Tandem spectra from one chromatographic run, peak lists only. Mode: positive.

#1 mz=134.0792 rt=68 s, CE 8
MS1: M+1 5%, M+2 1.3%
[104.0684 10]
[116.0695 13]
[134.0792 100]

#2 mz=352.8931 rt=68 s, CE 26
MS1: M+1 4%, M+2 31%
[100.0733 100]
[140.9018 33]
[149.0181 89]
[149.0350 15]
[158.9611 61]
[171.1422 37]
[175.0299 93]
[200.0382 45]
[216.1155 35]
[217.1354 11]

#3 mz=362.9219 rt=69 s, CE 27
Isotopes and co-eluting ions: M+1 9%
[112.8932 18]
[134.0175 12]
[135.0003 16]
[143.0298 16]
[147.0766 16]
[158.9621 100]
[175.0367 10]
[186.0707 21]
[249.0553 11]
[270.9532 37]
[306.1113 21]

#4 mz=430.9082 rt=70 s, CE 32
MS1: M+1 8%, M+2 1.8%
[112.1105 81]
[158.9642 41]
[172.0338 47]
[175.0320 100]
[176.0651 69]
[177.0597 42]
[183.0041 36]
[191.0145 10]
[193.1111 26]
[196.0287 83]
[210.0455 54]
[226.0415 30]
[234.9770 34]
[250.0635 93]

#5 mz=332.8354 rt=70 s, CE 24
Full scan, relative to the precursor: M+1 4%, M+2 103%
[101.0680 100]
[116.8877 17]
[135.0025 85]
[151.1116 23]
[172.1780 40]
[200.0229 49]
[213.9864 36]
[217.0123 51]
[219.1313 88]
[238.9819 85]
[284.0107 37]
[331.1850 68]

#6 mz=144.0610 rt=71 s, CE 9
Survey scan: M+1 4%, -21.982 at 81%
[100.0487 44]
[103.0495 100]
[103.9529 47]
[119.0437 9]

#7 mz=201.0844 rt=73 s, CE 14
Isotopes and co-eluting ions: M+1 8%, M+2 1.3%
[111.0546 1]
[113.1101 1]
[115.0486 1]
[126.0715 1]
[126.9933 2]
[129.0637 9]
[130.0678 2]
[131.0229 1]
[140.0673 1]
[143.1138 4]
[147.0739 18]
[148.0801 1]
[159.0755 1]
[201.0843 100]

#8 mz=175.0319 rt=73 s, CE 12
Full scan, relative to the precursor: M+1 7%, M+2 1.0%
[113.0676 8]
[115.1205 6]
[117.0722 9]
[118.0843 6]
[129.1036 3]
[130.0916 7]
[134.0139 17]
[158.0754 13]
[175.0322 100]

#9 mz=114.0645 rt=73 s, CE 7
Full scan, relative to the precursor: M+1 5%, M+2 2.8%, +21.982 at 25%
[113.0473 1]
[114.0139 3]
[114.0644 100]
[114.1031 1]

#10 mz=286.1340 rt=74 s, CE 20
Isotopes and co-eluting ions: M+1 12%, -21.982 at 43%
[123.0406 2]
[127.1192 1]
[132.0292 1]
[134.9909 1]
[136.0459 2]
[136.9318 2]
[138.0469 1]
[149.0139 1]
[165.0871 2]
[172.0912 2]
[175.0318 2]
[179.0750 1]
[185.0405 2]
[197.0883 1]
[198.0687 5]
[212.0542 1]
[215.0974 20]
[227.0958 7]
[238.1109 2]
[255.0890 1]
[258.1132 1]
[286.1338 100]

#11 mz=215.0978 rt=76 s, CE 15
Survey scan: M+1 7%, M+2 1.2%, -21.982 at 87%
[114.0521 1]
[144.0573 1]
[145.0486 1]
[145.1283 1]
[196.1085 3]
[215.0971 100]

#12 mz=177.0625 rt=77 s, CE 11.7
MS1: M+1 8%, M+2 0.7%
[120.0779 70]
[134.0177 9]
[136.0514 8]
[143.0035 8]
[177.0601 100]

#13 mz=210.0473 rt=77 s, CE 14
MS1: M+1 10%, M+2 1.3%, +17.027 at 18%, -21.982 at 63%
[111.0510 10]
[118.9905 3]
[146.1161 6]
[150.9373 6]
[153.0069 5]
[168.1080 2]
[174.0535 2]
[210.0470 100]

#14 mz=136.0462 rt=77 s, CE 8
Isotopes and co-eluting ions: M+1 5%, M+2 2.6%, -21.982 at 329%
[119.0475 7]
[136.0460 100]

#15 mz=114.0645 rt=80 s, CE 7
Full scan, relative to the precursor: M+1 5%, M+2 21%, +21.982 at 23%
[114.0646 100]

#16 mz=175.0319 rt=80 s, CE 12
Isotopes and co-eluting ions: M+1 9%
[100.9286 10]
[103.0565 5]
[106.0237 5]
[112.0726 7]
[115.0839 17]
[116.0682 48]
[117.0232 7]
[118.0844 9]
[119.0278 26]
[142.0942 5]
[143.0006 8]
[157.1047 4]
[158.0625 18]
[159.0664 7]
[175.0324 100]

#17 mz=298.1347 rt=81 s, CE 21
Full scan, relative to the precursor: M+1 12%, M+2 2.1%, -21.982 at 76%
[109.9915 17]
[114.0653 12]
[123.0514 15]
[134.0765 21]
[144.0598 18]
[154.0394 10]
[156.0605 16]
[167.0753 6]
[168.0620 6]
[177.0608 46]
[193.0270 9]
[194.1124 6]
[198.0718 14]
[215.0953 23]
[218.1116 6]
[227.0535 7]
[227.0968 100]
[239.1003 12]
[254.0932 7]
[255.0283 8]
[260.1093 8]
[298.1326 96]

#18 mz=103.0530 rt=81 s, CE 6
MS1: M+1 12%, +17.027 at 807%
[102.0444 2]
[102.0901 1]
[103.0531 100]

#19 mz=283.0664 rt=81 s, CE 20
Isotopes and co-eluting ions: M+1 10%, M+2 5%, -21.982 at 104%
[102.0515 3]
[104.0680 7]
[111.0513 4]
[114.9801 4]
[118.9832 2]
[133.9653 4]
[138.0508 3]
[146.8746 2]
[150.0735 13]
[152.9616 3]
[154.9991 2]
[160.0430 2]
[162.1292 2]
[164.0863 2]
[164.9171 5]
[170.0777 3]
[207.0282 5]
[220.0923 3]
[223.0480 2]
[230.0970 2]
[263.0652 2]
[283.0668 100]

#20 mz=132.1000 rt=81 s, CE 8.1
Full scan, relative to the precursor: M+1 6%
[103.0524 28]
[104.0576 17]
[104.0669 10]
[104.9967 26]
[105.0678 5]
[114.0682 15]
[116.0683 6]
[117.0577 14]
[130.0609 13]
[132.0985 100]

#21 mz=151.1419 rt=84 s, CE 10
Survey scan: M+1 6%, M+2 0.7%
[102.0521 100]
[105.0259 49]
[108.0422 48]
[108.9035 10]
[108.9881 31]
[110.0330 20]
[110.0597 95]
[111.0423 64]
[132.9673 22]
[133.1039 27]
[134.0569 51]
[136.0136 12]
[151.1429 88]

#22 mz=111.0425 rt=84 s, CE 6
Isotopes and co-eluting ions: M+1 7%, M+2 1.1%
[109.9928 1]
[110.0606 2]
[110.0699 6]
[111.0424 100]
[111.0775 11]
[111.1144 1]

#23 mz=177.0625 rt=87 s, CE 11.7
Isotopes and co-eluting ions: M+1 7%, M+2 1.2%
[118.0843 16]
[119.0248 36]
[119.8855 5]
[120.0799 8]
[132.0775 6]
[177.0606 100]

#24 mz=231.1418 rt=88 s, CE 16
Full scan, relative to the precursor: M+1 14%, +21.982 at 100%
[101.0693 50]
[102.0722 3]
[116.9927 2]
[126.0535 4]
[127.0301 3]
[127.9794 2]
[143.0792 16]
[144.0792 3]
[147.0734 3]
[158.0929 3]
[172.1057 100]
[173.1076 8]
[231.1389 5]

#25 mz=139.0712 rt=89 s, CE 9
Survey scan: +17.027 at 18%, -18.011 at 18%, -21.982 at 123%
[108.0420 26]
[110.0659 20]
[121.0376 87]
[122.0067 12]
[123.0167 7]
[123.0399 27]
[130.0523 9]
[139.0715 100]

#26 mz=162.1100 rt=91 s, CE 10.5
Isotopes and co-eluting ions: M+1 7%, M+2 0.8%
[102.0892 6]
[103.0370 14]
[104.0403 4]
[131.0642 2]
[162.1106 100]

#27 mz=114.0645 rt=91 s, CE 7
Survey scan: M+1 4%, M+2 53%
[114.0640 100]
[114.1026 4]

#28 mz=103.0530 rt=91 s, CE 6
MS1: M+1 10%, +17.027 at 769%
[102.0431 7]
[102.0908 18]
[102.1254 3]
[103.0530 100]
[103.0927 12]

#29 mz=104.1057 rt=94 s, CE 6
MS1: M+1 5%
[103.0520 3]
[104.0559 1]
[104.1057 100]

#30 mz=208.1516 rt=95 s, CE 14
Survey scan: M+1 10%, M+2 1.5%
[102.0902 4]
[106.0610 12]
[109.9891 3]
[115.1021 2]
[116.0675 11]
[120.0765 10]
[129.0331 2]
[131.9492 2]
[132.0988 9]
[132.9246 2]
[133.1022 7]
[138.0511 11]
[143.0259 6]
[146.0570 3]
[146.1150 77]
[147.1111 2]
[148.0503 4]
[150.0506 44]
[150.1085 15]
[151.0571 4]
[163.1064 2]
[208.1516 100]

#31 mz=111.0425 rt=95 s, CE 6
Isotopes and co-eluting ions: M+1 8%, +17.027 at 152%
[108.0767 3]
[111.0424 100]

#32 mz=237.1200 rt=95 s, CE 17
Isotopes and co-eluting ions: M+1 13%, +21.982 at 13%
[109.9883 2]
[120.0781 3]
[131.1147 6]
[132.0787 100]
[133.0820 7]
[136.9117 2]
[150.0895 2]
[174.0888 12]
[178.0832 22]
[191.1143 17]
[192.1147 3]

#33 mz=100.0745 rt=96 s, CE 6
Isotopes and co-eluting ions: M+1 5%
[100.0210 2]
[100.0739 100]
[100.1081 1]

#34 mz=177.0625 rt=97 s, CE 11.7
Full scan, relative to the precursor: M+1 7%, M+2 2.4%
[101.0152 7]
[117.9935 7]
[118.9906 7]
[119.0252 42]
[120.0791 6]
[159.0641 5]
[160.0653 3]
[177.0615 100]

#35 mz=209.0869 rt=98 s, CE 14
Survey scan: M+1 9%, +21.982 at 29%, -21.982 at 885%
[105.0459 4]
[106.0608 15]
[109.9893 4]
[114.0889 4]
[118.0635 3]
[119.0666 5]
[120.0413 4]
[128.1013 3]
[132.0946 6]
[136.0734 3]
[138.0496 16]
[146.0570 5]
[146.1161 57]
[150.0496 100]
[150.1093 19]
[151.0486 4]
[153.0623 4]
[163.0195 6]
[167.0706 3]
[178.9192 5]
[194.0494 4]
[209.0881 91]

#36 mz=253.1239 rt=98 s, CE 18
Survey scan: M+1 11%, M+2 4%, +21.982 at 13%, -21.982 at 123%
[109.9887 5]
[112.9680 3]
[120.9538 6]
[123.0510 4]
[136.9200 13]
[138.9608 6]
[139.0059 2]
[140.0537 3]
[153.0023 3]
[158.1497 2]
[162.0869 6]
[165.0021 4]
[165.0522 11]
[182.0868 5]
[191.0668 4]
[192.1427 3]
[194.9623 5]
[195.0550 5]
[197.0003 3]
[197.0170 5]
[214.9701 2]
[253.1237 100]

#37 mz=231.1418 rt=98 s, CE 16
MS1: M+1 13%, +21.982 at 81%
[101.0695 58]
[104.0065 40]
[105.0108 2]
[113.0694 4]
[113.0935 2]
[116.9932 5]
[123.0786 4]
[127.0311 5]
[128.0352 3]
[131.9608 2]
[143.0246 3]
[143.0791 16]
[150.0487 7]
[155.0797 3]
[160.0324 6]
[172.0319 5]
[172.1055 100]
[173.1061 5]
[174.1128 4]
[186.1223 2]
[189.0573 5]
[231.1426 4]

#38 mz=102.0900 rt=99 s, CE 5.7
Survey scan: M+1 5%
[101.0547 3]
[102.0442 15]
[102.0899 100]
[102.1275 6]

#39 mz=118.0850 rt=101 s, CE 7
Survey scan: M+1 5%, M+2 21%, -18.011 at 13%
[103.0530 1]
[118.0849 100]

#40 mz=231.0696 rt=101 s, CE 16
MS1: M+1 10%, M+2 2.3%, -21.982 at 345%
[101.0693 57]
[104.0066 54]
[112.9676 3]
[113.0684 3]
[114.9432 3]
[118.0842 4]
[126.0522 4]
[127.0309 4]
[132.9684 4]
[142.0129 3]
[143.0783 7]
[148.9076 3]
[150.0491 12]
[153.0108 3]
[155.0771 3]
[160.0305 15]
[160.1050 3]
[171.0873 3]
[172.1050 100]
[172.9878 4]
[189.0605 7]
[231.0682 84]

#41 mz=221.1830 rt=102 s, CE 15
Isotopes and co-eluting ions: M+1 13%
[104.1057 100]
[105.1092 4]

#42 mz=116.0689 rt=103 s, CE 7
[101.0151 2]
[103.0533 7]
[116.0688 100]

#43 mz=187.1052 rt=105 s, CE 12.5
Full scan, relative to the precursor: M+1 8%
[100.0743 31]
[128.0688 100]
[129.0722 3]
[141.0999 4]
[144.0779 2]
[187.1053 12]

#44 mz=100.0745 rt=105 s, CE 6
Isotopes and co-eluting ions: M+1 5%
[100.0178 8]
[100.0744 100]
[100.3522 2]

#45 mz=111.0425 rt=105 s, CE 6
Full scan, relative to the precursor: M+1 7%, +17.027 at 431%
[110.0554 2]
[110.9849 1]
[111.0429 100]
[111.0805 9]

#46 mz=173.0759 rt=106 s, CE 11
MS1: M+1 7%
[100.0733 3]
[100.9546 3]
[102.0725 7]
[103.1214 3]
[109.9890 4]
[113.9618 8]
[114.9454 8]
[116.0683 5]
[116.9931 9]
[117.0647 6]
[118.0466 5]
[126.0879 6]
[126.1264 8]
[128.1051 10]
[128.9982 9]
[129.0450 3]
[130.9746 6]
[146.0613 4]
[155.0208 3]
[158.0621 6]
[158.0884 5]
[173.0758 100]

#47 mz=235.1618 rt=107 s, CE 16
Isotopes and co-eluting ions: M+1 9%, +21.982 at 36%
[118.0848 100]
[119.0884 5]
[132.0785 17]
[191.1152 3]

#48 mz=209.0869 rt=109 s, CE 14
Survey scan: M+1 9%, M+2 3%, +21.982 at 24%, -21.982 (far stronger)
[105.0646 8]
[106.0620 10]
[110.0570 23]
[113.9738 13]
[120.0414 14]
[123.9889 8]
[125.9716 15]
[127.0348 10]
[128.1052 8]
[133.0114 14]
[138.0504 29]
[146.0570 14]
[146.1150 60]
[149.9833 10]
[150.0509 95]
[151.0507 8]
[153.1352 11]
[159.0990 7]
[163.0835 15]
[168.0592 16]
[192.0652 8]
[209.0872 100]

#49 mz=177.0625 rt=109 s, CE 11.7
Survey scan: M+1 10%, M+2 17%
[101.0162 51]
[102.0198 10]
[103.0126 12]
[105.0209 3]
[114.9830 25]
[117.0609 2]
[117.9935 8]
[118.0358 15]
[118.0844 58]
[118.9905 10]
[119.0260 100]
[121.0240 16]
[130.9999 14]
[132.0852 2]
[142.0401 11]
[150.0235 21]
[158.0459 13]
[160.0555 11]
[163.0246 16]
[177.0623 72]

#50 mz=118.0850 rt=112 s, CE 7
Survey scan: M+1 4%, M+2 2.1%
[103.0522 1]
[118.0849 100]

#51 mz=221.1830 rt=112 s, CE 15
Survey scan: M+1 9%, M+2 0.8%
[104.1056 100]
[105.1094 4]

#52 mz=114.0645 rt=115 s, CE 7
[113.0158 8]
[113.0486 16]
[113.9619 21]
[114.0641 100]
[114.1255 15]

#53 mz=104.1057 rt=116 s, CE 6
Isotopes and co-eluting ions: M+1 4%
[104.1059 100]
[104.1436 1]

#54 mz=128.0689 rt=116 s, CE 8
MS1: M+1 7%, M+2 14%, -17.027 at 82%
[100.0742 100]
[101.0757 4]
[103.0518 3]
[110.9704 7]
[112.0736 3]
[112.9692 2]
[115.0018 4]
[128.0693 88]

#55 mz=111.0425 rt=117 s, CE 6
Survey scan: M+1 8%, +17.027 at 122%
[111.0422 100]
[111.0789 7]
[111.1149 1]

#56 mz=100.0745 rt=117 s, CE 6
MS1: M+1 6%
[100.0741 100]

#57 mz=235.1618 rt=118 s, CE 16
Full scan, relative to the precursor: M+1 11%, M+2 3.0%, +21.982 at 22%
[118.0847 100]
[119.0876 3]
[132.0785 9]
[174.0856 2]

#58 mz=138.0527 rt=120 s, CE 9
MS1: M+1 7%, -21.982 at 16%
[119.0698 1]
[120.0416 3]
[121.0431 1]
[138.0525 100]

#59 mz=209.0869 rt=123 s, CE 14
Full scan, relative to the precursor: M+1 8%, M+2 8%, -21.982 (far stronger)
[105.0460 10]
[110.0075 9]
[118.0654 9]
[124.0424 14]
[126.0327 11]
[129.0689 12]
[132.9735 22]
[137.0950 10]
[138.0508 11]
[141.1004 20]
[146.0597 15]
[146.1158 100]
[147.1184 26]
[150.0486 26]
[150.1096 42]
[150.9117 20]
[151.9114 12]
[162.1250 14]
[164.0818 15]
[168.0717 11]
[169.1162 10]
[209.0870 33]

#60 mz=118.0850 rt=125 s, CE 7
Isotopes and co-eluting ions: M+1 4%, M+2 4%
[118.0849 100]
[118.1445 1]

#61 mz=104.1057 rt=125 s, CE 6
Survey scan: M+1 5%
[104.1056 100]
[104.2905 1]

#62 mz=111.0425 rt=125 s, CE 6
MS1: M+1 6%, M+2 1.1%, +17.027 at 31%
[107.0112 2]
[111.0423 100]

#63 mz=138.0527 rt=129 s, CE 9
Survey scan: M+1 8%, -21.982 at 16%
[110.0915 1]
[111.0909 1]
[138.0524 100]

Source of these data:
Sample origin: Homo sapiens
MS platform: Agilent 6550 QTOF
Material: follicular fluid
Method: RPLC positive mode
Run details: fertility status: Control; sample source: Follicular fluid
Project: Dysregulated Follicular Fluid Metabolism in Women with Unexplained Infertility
